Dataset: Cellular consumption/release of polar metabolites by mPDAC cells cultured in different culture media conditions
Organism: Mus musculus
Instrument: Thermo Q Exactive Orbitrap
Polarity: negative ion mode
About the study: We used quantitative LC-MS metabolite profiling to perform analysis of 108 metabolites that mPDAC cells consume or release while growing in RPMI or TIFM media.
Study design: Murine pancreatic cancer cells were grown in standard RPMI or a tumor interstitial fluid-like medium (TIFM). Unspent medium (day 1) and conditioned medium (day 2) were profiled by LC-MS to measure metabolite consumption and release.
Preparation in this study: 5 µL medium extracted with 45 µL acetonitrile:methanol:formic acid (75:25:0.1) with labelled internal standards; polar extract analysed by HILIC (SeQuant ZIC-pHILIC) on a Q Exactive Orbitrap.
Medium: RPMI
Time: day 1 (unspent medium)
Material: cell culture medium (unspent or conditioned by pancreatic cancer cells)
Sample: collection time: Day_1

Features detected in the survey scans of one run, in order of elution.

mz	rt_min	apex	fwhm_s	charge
278.932	7.41	6.6e4	13	-
219.964	7.41	4.5e4	14	-
128.981	7.41	3.8e4	24	-
326.911	7.41	3.5e4	19	-
256.929	7.41	3.4e4	17	-
159.603	7.41	1.8e4	32	-
149.048	7.43	1.9e5	7	-
144.031	7.43	1.6e5	7	-
136.041	7.43	7.4e4	25	-
151.064	7.43	6.5e4	8	-
256.088	7.43	6.2e4	23	-
323.015	7.43	5.6e4	8	-
317.998	7.43	4.8e4	6	-
159.545	7.43	4.3e4	28	-
159.060	7.43	4.2e4	7	-
150.964	7.43	3.8e4	20	-
220.962	7.43	3.0e4	14	-
320.013	7.43	2.4e4	12	-
255.883	7.43	2.1e4	44	-
335.078	7.43	2.0e4	6	-
474.846	7.43	1.9e4	32	-
137.037	7.45	8.9e4	10	1
176.004	7.45	6.4e4	8	-
131.037	7.45	5.1e4	7	-
404.889	7.45	2.8e4	16	-
499.152	7.45	2.7e4	29	-
126.020	7.45	2.5e4	8	-
349.970	7.45	2.1e4	7	-
168.974	7.47	1.9e4	20	-
115.922	7.49	3.2e4	32	-
351.863	7.49	3.2e4	38	-
182.058	7.49	2.8e4	10	-
428.841	7.49	2.5e4	22	-
376.937	7.49	2.4e4	7	-
157.052	7.49	2.3e4	19	-
115.004	7.49	1.8e4	8	-
76.971	7.51	1.6e5	8	-
298.959	7.51	1.0e5	8	-
336.901	7.51	1.0e5	42	1
127.949	7.51	4.5e4	10	-
189.042	7.51	2.8e4	11	-
104.027	7.51	2.1e4	5	-
362.061	7.53	4.2e4	13	-
173.083	7.53	3.7e4	11	-
252.094	7.53	3.1e4	12	-
352.861	7.53	1.9e4	46	-
172.967	7.53	1.8e4	11	-
350.863	7.55	1.1e5	74	-
161.068	7.55	7.0e4	10	-
277.966	7.55	6.5e4	44	-
433.044	7.55	4.1e4	11	-
179.086	7.55	2.7e4	16	-
275.937	7.55	2.3e4	42	-
294.906	7.55	2.0e4	32	-
96.978	7.57	2.0e5	14	-
259.078	7.57	9.6e4	12	-
358.883	7.57	4.0e4	14	-
398.876	7.57	3.0e4	30	-
485.137	7.57	2.9e4	52	-
553.852	7.57	2.1e4	7	-
126.906	7.57	2.0e4	19	-
420.858	7.57	2.0e4	28	-
145.052	7.57	1.8e4	11	-
172.993	7.59	9.1e4	11	-
276.934	7.59	8.6e4	40	-
346.959	7.59	4.3e4	11	-
365.990	7.59	2.9e4	8	-
335.048	7.59	2.2e4	8	-
166.027	7.61	1.5e5	13	-
373.006	7.61	9.3e4	14	-
257.927	7.61	2.3e4	16	-
339.994	7.61	2.1e4	10	-
76.971	7.63	1.7e5	7	-
263.146	7.65	7.9e4	13	-
142.918	7.65	2.9e4	31	-
261.139	7.65	2.9e4	12	-
368.874	7.65	2.0e4	25	-
340.997	7.65	1.8e4	26	-
171.068	7.67	1.5e5	12	1
241.106	7.67	5.9e4	12	-
336.010	7.67	4.0e4	11	-
116.084	7.67	3.2e4	13	-
94.991	7.67	3.2e4	20	-
86.000	7.67	2.9e4	6	-
115.004	7.67	2.8e4	12	-
662.397	7.67	2.4e4	6	-
200.056	7.67	1.9e4	11	-
240.145	7.67	1.8e4	29	-
211.099	7.67	1.8e4	24	-
162.043	7.69	1.1e5	12	-
270.113	7.69	2.9e4	14	-
292.036	7.69	2.7e4	16	-
130.052	7.69	2.3e4	96	-
212.061	7.71	4.6e4	13	-
208.061	7.71	4.4e4	13	-
291.038	7.71	4.2e4	16	-
244.966	7.71	3.3e4	33	-
145.057	7.71	3.1e4	11	-
424.075	7.71	2.9e4	8	-
215.999	7.71	2.6e4	11	-
